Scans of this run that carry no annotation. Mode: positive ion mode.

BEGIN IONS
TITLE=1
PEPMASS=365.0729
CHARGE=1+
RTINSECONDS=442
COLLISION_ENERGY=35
283.0703 100
END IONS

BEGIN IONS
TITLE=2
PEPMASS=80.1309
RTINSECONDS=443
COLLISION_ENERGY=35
62.0886 100
60.0746 18
53.0386 16
END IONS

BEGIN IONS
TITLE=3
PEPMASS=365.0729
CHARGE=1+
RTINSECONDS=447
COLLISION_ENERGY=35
283.0703 100
END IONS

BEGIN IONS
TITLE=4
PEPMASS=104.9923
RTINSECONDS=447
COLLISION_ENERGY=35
95.0492 14
64.0158 45
59.0685 26
58.0651 100
END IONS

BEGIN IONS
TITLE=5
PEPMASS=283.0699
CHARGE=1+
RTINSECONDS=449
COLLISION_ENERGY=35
283.0703 100
280.8992 2
119.8997 2
72.9469 2
END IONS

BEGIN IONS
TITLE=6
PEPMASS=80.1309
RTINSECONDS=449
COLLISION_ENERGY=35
62.0886 100
60.0746 22
53.0385 27
END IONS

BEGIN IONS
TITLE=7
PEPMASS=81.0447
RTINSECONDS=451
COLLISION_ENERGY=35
81.0446 60
79.0544 32
62.0886 100
54.0338 78
END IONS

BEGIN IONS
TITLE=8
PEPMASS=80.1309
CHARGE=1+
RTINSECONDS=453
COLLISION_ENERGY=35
62.0886 100
60.0746 20
53.0387 20
END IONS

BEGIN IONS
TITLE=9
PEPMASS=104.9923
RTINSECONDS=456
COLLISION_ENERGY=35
64.0157 46
58.0651 100
END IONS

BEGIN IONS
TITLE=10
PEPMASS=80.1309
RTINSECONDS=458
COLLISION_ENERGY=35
62.0886 100
60.0745 27
53.0385 27
END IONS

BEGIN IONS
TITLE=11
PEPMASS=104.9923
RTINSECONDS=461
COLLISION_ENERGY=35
95.0490 24
64.0157 49
58.0651 100
END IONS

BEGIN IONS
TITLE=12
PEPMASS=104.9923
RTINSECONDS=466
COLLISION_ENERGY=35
91.9043 23
83.0258 19
64.0158 22
58.0651 100
END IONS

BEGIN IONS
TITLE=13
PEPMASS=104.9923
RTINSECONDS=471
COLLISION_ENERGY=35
87.9247 20
87.0443 22
64.0158 35
58.0651 100
END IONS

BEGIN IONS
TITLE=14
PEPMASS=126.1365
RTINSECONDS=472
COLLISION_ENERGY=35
126.1366 53
108.0445 85
92.0570 28
80.0495 58
62.0886 100
55.0179 35
53.0386 60
END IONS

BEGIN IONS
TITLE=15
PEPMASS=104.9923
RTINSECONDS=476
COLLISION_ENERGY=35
87.0442 52
64.0157 31
62.9653 27
59.0684 49
58.0651 100
50.0492 26
END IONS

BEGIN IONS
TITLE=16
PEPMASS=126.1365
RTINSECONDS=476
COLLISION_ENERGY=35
126.1367 54
108.0445 100
89.0075 36
62.0887 74
END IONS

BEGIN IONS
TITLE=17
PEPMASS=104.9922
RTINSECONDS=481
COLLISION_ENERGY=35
95.0489 40
66.7176 26
58.0650 100
53.7637 24
51.4728 26
END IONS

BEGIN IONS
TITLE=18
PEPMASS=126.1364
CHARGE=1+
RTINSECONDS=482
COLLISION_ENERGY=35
123.8791 38
114.9777 38
108.0443 100
100.9049 40
84.0581 35
81.0446 37
80.0496 49
69.0446 36
65.0871 37
62.0887 71
61.0917 43
54.0393 36
END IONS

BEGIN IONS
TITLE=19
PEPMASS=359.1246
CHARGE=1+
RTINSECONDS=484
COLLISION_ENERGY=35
359.1250 100
341.1139 3
321.0112 2
222.0740 4
221.0901 2
END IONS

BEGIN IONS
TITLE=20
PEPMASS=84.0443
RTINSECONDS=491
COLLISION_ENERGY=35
84.0443 100
56.0494 41
END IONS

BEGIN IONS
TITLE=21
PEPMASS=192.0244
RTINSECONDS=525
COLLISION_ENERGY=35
192.0246 100
174.9978 41
174.0142 60
157.0430 30
152.9603 19
144.0841 22
113.0125 16
99.9951 17
97.9072 17
91.9575 15
74.0332 17
62.9818 46
51.0285 18
END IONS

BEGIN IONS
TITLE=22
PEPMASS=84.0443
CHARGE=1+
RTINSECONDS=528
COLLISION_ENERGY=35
84.0443 100
56.0494 55
END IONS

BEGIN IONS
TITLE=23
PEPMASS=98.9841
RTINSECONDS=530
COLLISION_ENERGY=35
98.9841 100
81.0447 3
71.0602 12
70.0649 3
END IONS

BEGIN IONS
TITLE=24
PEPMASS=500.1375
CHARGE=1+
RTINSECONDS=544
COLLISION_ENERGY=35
142.0266 100
END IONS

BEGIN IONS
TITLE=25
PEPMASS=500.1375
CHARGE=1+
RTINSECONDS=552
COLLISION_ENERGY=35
142.0265 100
END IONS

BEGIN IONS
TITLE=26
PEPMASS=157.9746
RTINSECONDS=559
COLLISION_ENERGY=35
152.9697 35
149.1930 26
143.0737 26
116.9859 34
116.9719 61
102.0913 29
95.0856 37
87.0443 34
84.0610 29
72.0443 40
70.0651 61
58.0650 100
57.9348 36
52.0798 28
END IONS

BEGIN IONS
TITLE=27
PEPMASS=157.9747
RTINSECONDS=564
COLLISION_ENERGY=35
129.1388 30
124.8784 33
116.9859 38
116.9721 57
112.0756 57
102.0913 42
99.9309 31
98.9755 38
95.0855 62
87.0918 32
87.0441 63
84.0258 29
81.0698 33
73.0800 33
72.0443 47
70.0650 87
67.0543 39
58.0651 100
57.0698 37
53.0081 34
END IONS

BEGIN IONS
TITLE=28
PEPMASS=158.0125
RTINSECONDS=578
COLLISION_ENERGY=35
152.9692 45
119.8747 29
116.9859 78
116.9719 94
116.0706 29
113.0708 40
112.0756 57
106.8665 31
98.9754 59
95.0855 76
87.0441 39
78.8790 36
70.0652 38
69.0699 35
67.0543 28
58.0651 100
END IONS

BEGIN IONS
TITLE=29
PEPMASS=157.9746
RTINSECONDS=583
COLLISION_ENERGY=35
144.1285 29
141.1021 30
134.9962 29
130.1059 30
129.1024 31
116.9859 78
116.9719 58
115.0546 33
112.0756 44
102.0916 25
98.9752 100
95.0854 46
88.0759 31
87.0440 64
70.0651 52
58.0651 85
57.9348 43
END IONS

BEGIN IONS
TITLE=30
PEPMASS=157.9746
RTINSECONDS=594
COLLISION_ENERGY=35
152.9689 26
141.1025 30
134.9967 52
116.9861 100
116.9721 89
113.1075 34
112.0759 67
103.0898 27
98.9753 64
95.0856 43
95.0491 30
87.0918 35
87.0442 32
84.0445 30
72.0444 43
70.0652 54
67.0540 28
58.0651 93
57.9348 39
END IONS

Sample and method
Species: Homo sapiens
MS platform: Thermo Orbitrap Fusion Lumos Tribrid
Sample: method: HILIC positive mode; clinical group: leukemia; material: pre-infusion CD19 CAR-T cells; sample source: CAR-T cells; outcome: Long term responders
Dataset: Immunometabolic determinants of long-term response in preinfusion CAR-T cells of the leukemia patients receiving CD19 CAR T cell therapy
